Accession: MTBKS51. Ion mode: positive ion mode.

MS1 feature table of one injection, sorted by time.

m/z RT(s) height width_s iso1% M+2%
672.539 1007 7.0e1 5 - -
412.378 1007 5.1e1 12 - -
508.475 1008 1.4e2 7 - -
494.453 1008 1.3e2 7 - -
505.433 1008 1.2e2 8 - -
551.520 1008 1.1e2 3 - -
596.503 1008 6.9e1 4 - -
663.479 1008 6.3e1 8 - -
473.371 1008 1.5e2 23 - -
534.486 1008 1.4e2 9 - -
581.580 1008 1.2e2 8 - -
543.436 1008 1.1e2 6 - -
626.201 1008 1.0e2 10 - -
661.485 1008 6.6e1 3 - -
745.602 1008 6.5e1 6 - -
423.353 1009 1.6e2 8 - -
615.519 1009 1.5e2 6 - -
568.573 1009 1.5e2 14 - -
554.560 1009 1.4e2 24 - -
499.396 1009 1.2e2 27 - -
450.392 1009 1.2e2 6 - -
492.441 1009 1.0e2 5 - -
540.446 1009 9.7e1 6 - -
511.494 1009 8.3e1 4 - -
217.105 1009 6.7e1 28 - -
354.286 1009 6.5e1 16 - -
624.518 1009 5.3e1 6 - -
630.588 1009 1.1e2 6 - -
515.417 1009 1.0e2 12 - -
457.349 1009 1.0e2 10 - -
591.558 1009 1.0e2 5 - -
489.340 1009 8.7e1 7 - -
664.658 1009 8.7e1 3 - -
467.418 1009 8.3e1 6 - -
654.590 1009 8.2e1 9 - -
699.582 1009 7.4e1 10 - -
760.587 1009 5.1e1 5 - -
716.552 1009 5.0e1 4 - -
359.242 1009 4.4e1 4 - -
577.538 1010 1.2e2 10 - -
521.466 1010 1.2e2 5 - -
563.522 1010 1.1e2 6 - -
585.485 1010 9.6e1 8 - -
474.391 1010 8.0e1 9 - -
408.363 1010 6.6e1 5 - -
569.585 1010 6.2e1 10 - -
406.335 1010 5.1e1 6 - -
558.473 1010 1.3e2 15 - -
381.319 1010 1.0e2 20 - -
367.307 1010 1.0e2 14 - -
567.569 1010 9.8e1 4 - -
611.508 1010 9.8e1 4 - -
589.545 1010 9.3e1 4 - -
649.642 1010 6.2e1 7 - -
740.635 1010 5.7e1 4 - -
322.293 1010 4.6e1 9 - -
365.285 1010 4.3e1 8 - -
466.412 1011 9.7e1 6 - -
102.087 1011 7.5e1 3 - -
500.410 1011 6.2e1 8 - -
726.636 1011 6.2e1 3 - -
471.366 1011 1.1e2 43 - -
626.535 1011 1.1e2 8 - -
453.400 1011 9.3e1 7 - -
728.593 1011 8.4e1 11 - -
688.526 1011 7.5e1 5 - -
658.631 1011 7.3e1 6 - -
678.679 1011 6.5e1 6 - -
431.332 1011 6.1e1 3 - -
656.561 1012 1.5e2 9 - -
489.408 1012 1.1e2 6 - -
422.363 1012 9.3e1 13 - -
541.446 1012 8.1e1 6 - -
544.468 1012 7.9e1 6 - -
680.603 1012 5.5e1 5 - -
577.385 1012 5.4e1 7 - -
291.255 1012 5.4e1 5 - -
484.488 1012 5.1e1 6 - -
833.256 1012 4.6e1 5 - -
542.560 1012 4.3e1 6 - -
622.627 1012 1.4e2 5 - -
646.625 1012 1.3e2 7 - -
546.496 1012 1.1e2 12 - -
464.402 1012 1.1e2 6 - -
616.461 1012 8.5e1 5 - -
446.350 1012 8.4e1 3 - -
695.609 1012 6.9e1 4 - -
382.326 1012 6.4e1 17 - -
541.554 1012 6.0e1 9 - -
470.468 1012 4.5e1 5 - -
424.366 1013 1.4e2 10 - -
560.509 1013 1.4e2 4 - -
465.406 1013 1.2e2 6 - -
505.427 1013 1.1e2 4 - -
532.477 1013 1.1e2 2 - -
517.441 1013 9.7e1 5 - -
672.630 1013 7.3e1 10 - -
402.294 1013 6.4e1 19 - -
733.558 1013 5.8e1 4 - -
729.589 1013 5.3e1 7 - -
586.492 1013 1.6e2 6 - -
455.383 1013 1.2e2 5 - -
569.467 1013 1.2e2 3 - -
507.446 1013 1.1e2 4 - -
676.654 1013 1.0e2 7 70 -
433.354 1013 1.0e2 4 - -
553.541 1013 9.4e1 4 - -
698.607 1013 8.6e1 4 - -
703.548 1013 8.1e1 7 - -
668.598 1013 8.0e1 6 - -
569.576 1013 6.8e1 7 - -
652.672 1013 6.4e1 5 - -
427.386 1013 6.1e1 5 - -
686.656 1013 5.4e1 7 - -
711.613 1013 5.1e1 9 - -
615.511 1014 1.5e2 7 - -
494.447 1014 1.4e2 8 - -
596.600 1014 1.3e2 7 - -
411.360 1014 1.1e2 9 - -
531.447 1014 1.1e2 5 - -
504.432 1014 9.7e1 4 - -
660.645 1014 8.7e1 6 - -
505.443 1014 8.6e1 5 - -
490.425 1014 8.3e1 15 - -
712.623 1014 7.4e1 5 - -
623.626 1014 7.2e1 8 - -
690.687 1014 6.5e1 9 - -
747.568 1014 6.3e1 7 - -
832.256 1014 5.2e1 4 - -
406.323 1014 5.1e1 6 - -
716.699 1014 4.2e1 3 - -
503.412 1014 1.6e2 5 - -
534.496 1014 1.3e2 4 - -
477.406 1014 1.3e2 17 - -
605.575 1014 1.2e2 8 - -
591.557 1014 1.2e2 8 - -
509.471 1014 1.2e2 8 - -
481.433 1014 9.9e1 2 - -
476.407 1014 8.9e1 9 - -
701.578 1014 8.1e1 3 - -
497.387 1014 7.0e1 6 - -
486.394 1014 6.9e1 5 - -
742.607 1014 5.8e1 5 - -
383.332 1014 5.7e1 16 - -
677.668 1014 4.2e1 4 - -
575.484 1015 1.5e2 2 - -
601.508 1015 1.4e2 6 - -
642.573 1015 1.1e2 9 - -
501.401 1015 1.0e2 3 - -
457.358 1015 9.1e1 5 - -
539.532 1015 8.0e1 6 - -
426.392 1015 6.7e1 5 - -
713.590 1015 6.2e1 5 - -
663.462 1015 6.2e1 4 - -
702.689 1015 4.7e1 6 - -
291.250 1015 4.7e1 6 - -
689.517 1015 4.3e1 6 - -
850.263 1015 1.1e2 3 81 75
544.461 1015 8.7e1 5 - -
533.374 1015 8.1e1 6 - -
833.243 1015 5.0e1 16 - -
864.275 1015 4.6e1 3 79 -
523.479 1016 1.3e2 6 - -
506.454 1016 1.3e2 18 - -
540.539 1016 9.6e1 2 - -
512.512 1016 8.0e1 5 - -
541.439 1016 7.5e1 4 - -
635.628 1016 6.3e1 5 - -
688.524 1016 5.5e1 7 - -
385.294 1016 5.0e1 7 - -
651.662 1016 5.0e1 5 - -
468.396 1016 1.6e2 5 - -
627.534 1016 1.1e2 14 - -
650.649 1016 1.1e2 5 - -
655.558 1016 9.8e1 5 - -
660.503 1016 6.4e1 7 - -
751.520 1016 5.2e1 6 - -
921.718 1016 4.6e1 5 - -
648.641 1017 1.1e2 4 - -
380.322 1017 1.0e2 26 - -
533.476 1017 9.6e1 5 - -
433.346 1017 9.5e1 3 - -
619.591 1017 9.0e1 7 - -
710.637 1017 6.5e1 4 - -
747.579 1017 6.1e1 4 - -
597.618 1017 5.0e1 9 - -
482.410 1017 1.6e2 4 - -
656.551 1017 1.5e2 7 - -
513.424 1017 1.3e2 5 - -
457.349 1017 8.8e1 5 - -
703.560 1017 7.8e1 5 - -
514.430 1017 7.8e1 4 - -
472.373 1017 7.3e1 14 - -
772.608 1017 4.3e1 4 - -
634.612 1018 1.4e2 3 - -
501.396 1018 1.1e2 3 - -
609.604 1018 1.0e2 4 - -
443.331 1018 9.6e1 8 - -
550.181 1018 9.2e1 4 48 -
408.354 1018 7.9e1 4 - -
683.582 1018 6.6e1 4 - -
389.290 1018 6.3e1 8 - -
541.133 1018 5.9e1 5 - -
543.440 1018 1.3e2 9 - -
551.519 1018 1.2e2 4 - -
443.338 1018 1.1e2 7 - -
595.594 1018 9.6e1 7 - -
453.403 1018 9.0e1 6 - -
672.541 1018 8.6e1 4 - -
465.401 1019 1.1e2 5 - -
565.548 1019 1.1e2 5 - -
544.476 1019 9.7e1 3 - -
540.447 1019 9.4e1 4 - -
638.556 1019 7.1e1 3 - -
631.595 1019 6.5e1 3 - -
313.234 1019 6.3e1 18 - -
569.585 1019 5.5e1 4 - -
557.099 1019 5.5e1 4 - -
507.440 1019 1.1e2 4 - -
426.385 1019 6.8e1 4 - -
657.539 1020 1.0e2 4 - -
789.478 1020 1.0e2 4 - -
395.334 1020 9.5e1 17 - -
467.425 1020 9.0e1 4 - -
446.344 1020 7.9e1 5 - -
668.588 1020 7.8e1 3 - -
497.381 1020 7.8e1 4 - -
790.470 1020 5.1e1 3 - -
832.244 1020 5.1e1 14 - -
508.464 1020 1.3e2 4 - -
616.473 1021 1.1e2 10 - -
611.508 1021 1.0e2 12 - -
369.313 1021 6.5e1 8 - -
725.619 1021 6.1e1 10 - -
402.296 1021 5.7e1 4 - -
521.470 1021 1.3e2 9 - -
660.636 1021 1.1e2 9 - -
663.487 1021 9.5e1 12 - -
102.090 1021 8.4e1 11 - -
934.750 1021 4.9e1 3 - -
613.522 1022 1.2e2 7 - -
462.390 1022 1.2e2 18 - -
568.464 1022 1.2e2 3 - -
523.407 1022 8.4e1 5 - -
658.631 1022 8.3e1 5 65 -
581.464 1022 8.0e1 4 - -
472.370 1022 7.2e1 5 - -
717.560 1022 6.3e1 6 - -
465.407 1022 1.4e2 6 - -
565.541 1022 1.4e2 4 - -
587.498 1022 1.3e2 6 - -
501.407 1022 1.3e2 6 - -
226.181 1022 1.3e2 4 - -
532.467 1022 1.3e2 11 - -
558.485 1022 1.2e2 4 - -
471.362 1022 1.1e2 4 - -
193.157 1022 1.1e2 5 - -
647.619 1022 1.0e2 4 - -
395.341 1022 1.0e2 5 - -
392.302 1022 9.2e1 4 - -
645.493 1022 8.0e1 6 - -
667.562 1022 7.5e1 6 - -
660.505 1022 7.4e1 3 - -
597.616 1022 7.4e1 10 - -
173.133 1022 6.1e1 3 - -
382.332 1022 5.8e1 6 - -
542.564 1022 4.3e1 5 - -
439.390 1023 1.3e2 7 - -
479.419 1023 1.3e2 21 - -
515.422 1023 1.2e2 10 - -
352.321 1023 1.2e2 3 - -
671.578 1023 1.1e2 9 - -
617.579 1023 1.1e2 8 - -
712.621 1023 1.1e2 4 - -
641.538 1023 1.1e2 3 - -
601.459 1023 9.6e1 4 - -
266.172 1023 7.9e1 4 - -
303.302 1023 7.8e1 3 - -
619.443 1023 7.5e1 5 - -
209.157 1023 6.6e1 3 - -
643.587 1023 6.3e1 4 - -
593.574 1023 1.5e2 25 - -
477.410 1023 1.5e2 25 - -
339.876 1023 1.5e2 3 - -
407.333 1023 1.5e2 25 - -
366.323 1023 1.4e2 10 - -
541.438 1023 1.2e2 4 - -
503.428 1023 1.2e2 4 - -
533.471 1023 1.1e2 6 - -
448.374 1023 1.1e2 8 - -
597.490 1023 1.0e2 8 - -
638.659 1023 9.3e1 5 - -
658.621 1023 8.7e1 5 - -
339.653 1023 8.2e1 3 - -
617.462 1023 7.7e1 5 - -
553.443 1023 7.5e1 4 - -
570.597 1023 6.8e1 11 - -
740.634 1023 6.8e1 4 - -
242.212 1023 6.7e1 3 - -
456.448 1023 6.2e1 4 - -
791.606 1023 5.9e1 3 - -
555.572 1023 5.4e1 10 - -
840.694 1023 4.5e1 5 - -
505.432 1024 1.4e2 9 - -
493.443 1024 1.4e2 5 - -
477.405 1024 1.4e2 10 - -
492.436 1024 1.3e2 14 - -
499.405 1024 1.3e2 5 - -
605.568 1024 1.3e2 5 - -
616.579 1024 1.3e2 13 - -
457.349 1024 1.2e2 4 - -
583.484 1024 1.1e2 10 - -
421.352 1024 1.1e2 3 - -
661.505 1024 9.5e1 8 - -
639.530 1024 9.4e1 7 - -
490.421 1024 9.3e1 6 - -
611.497 1024 9.1e1 8 - -
229.200 1024 9.0e1 5 - -
486.390 1024 8.9e1 8 - -
340.030 1024 6.9e1 3 - -
921.729 1024 6.7e1 11 - -
920.729 1024 6.6e1 24 - -
652.538 1024 6.2e1 4 - -
554.556 1024 1.5e2 5 - -
423.361 1024 1.5e2 13 - -
533.458 1024 1.5e2 5 - -
519.455 1024 1.4e2 6 - -
425.379 1024 1.3e2 7 - -
591.549 1024 1.3e2 5 - -
504.428 1024 1.2e2 9 - -
613.510 1024 1.1e2 7 - -
644.606 1024 1.1e2 13 - -
610.519 1024 9.9e1 4 - -
175.147 1024 6.5e1 4 - -
368.312 1024 6.3e1 6 - -
716.704 1024 5.8e1 7 - -
679.696 1024 5.8e1 8 - -
718.572 1024 5.8e1 7 - -
832.649 1024 5.3e1 8 - -
649.644 1025 1.5e2 6 - -
507.449 1025 1.4e2 3 - -
466.414 1025 1.3e2 26 - -
471.369 1025 1.3e2 11 - -
476.411 1025 1.3e2 11 - -
662.655 1025 1.3e2 8 54 -
460.371 1025 1.1e2 9 - -
728.625 1025 1.1e2 4 - -
544.464 1025 1.1e2 11 - -
403.305 1025 1.0e2 4 - -
633.607 1025 9.9e1 8 - -
392.305 1025 8.7e1 14 - -
790.599 1025 8.3e1 11 - -
788.617 1025 6.9e1 8 - -
418.326 1025 5.2e1 5 - -
435.364 1025 1.6e2 41 - -
517.434 1025 1.4e2 6 - -
476.405 1025 1.2e2 25 - -
621.601 1025 1.1e2 10 - -
516.431 1025 1.1e2 8 - -
408.350 1025 1.0e2 8 - -
426.387 1025 9.0e1 10 - -
623.631 1025 8.8e1 14 - -
665.669 1025 5.9e1 4 - -
404.310 1025 4.8e1 8 - -
719.537 1025 4.7e1 3 - -
487.378 1026 1.6e2 4 - -
527.429 1026 1.4e2 10 - -
640.558 1026 1.4e2 10 - -
670.579 1026 1.3e2 4 - -
555.459 1026 1.3e2 5 - -
381.317 1026 1.2e2 19 - -
464.410 1026 1.2e2 46 - -
411.359 1026 1.2e2 13 - -
641.548 1026 1.2e2 6 - -
638.537 1026 1.1e2 4 - -
671.566 1026 1.1e2 8 - -
429.323 1026 1.1e2 7 - -
583.467 1026 9.7e1 5 - -
703.550 1026 9.3e1 6 71 -
601.540 1026 9.3e1 4 - -
422.371 1026 8.3e1 6 - -
511.500 1026 8.2e1 8 - -
702.686 1026 6.5e1 9 - -
579.546 1026 1.6e2 8 - -
560.501 1026 1.5e2 3 - -
543.444 1026 1.4e2 13 - -
480.427 1026 1.4e2 6 - -
684.596 1026 1.3e2 5 66 -
415.303 1026 1.3e2 17 45 -
478.422 1026 1.2e2 27 - -
700.573 1026 1.1e2 4 - -
568.464 1026 1.1e2 9 - -
380.324 1026 1.0e2 3 - -
726.631 1026 9.1e1 6 - -
644.499 1026 8.9e1 8 - -
714.590 1026 7.2e1 4 - -
369.317 1026 6.8e1 13 - -
630.485 1026 6.8e1 4 - -
427.303 1026 6.1e1 12 - -
352.306 1026 6.0e1 11 - -
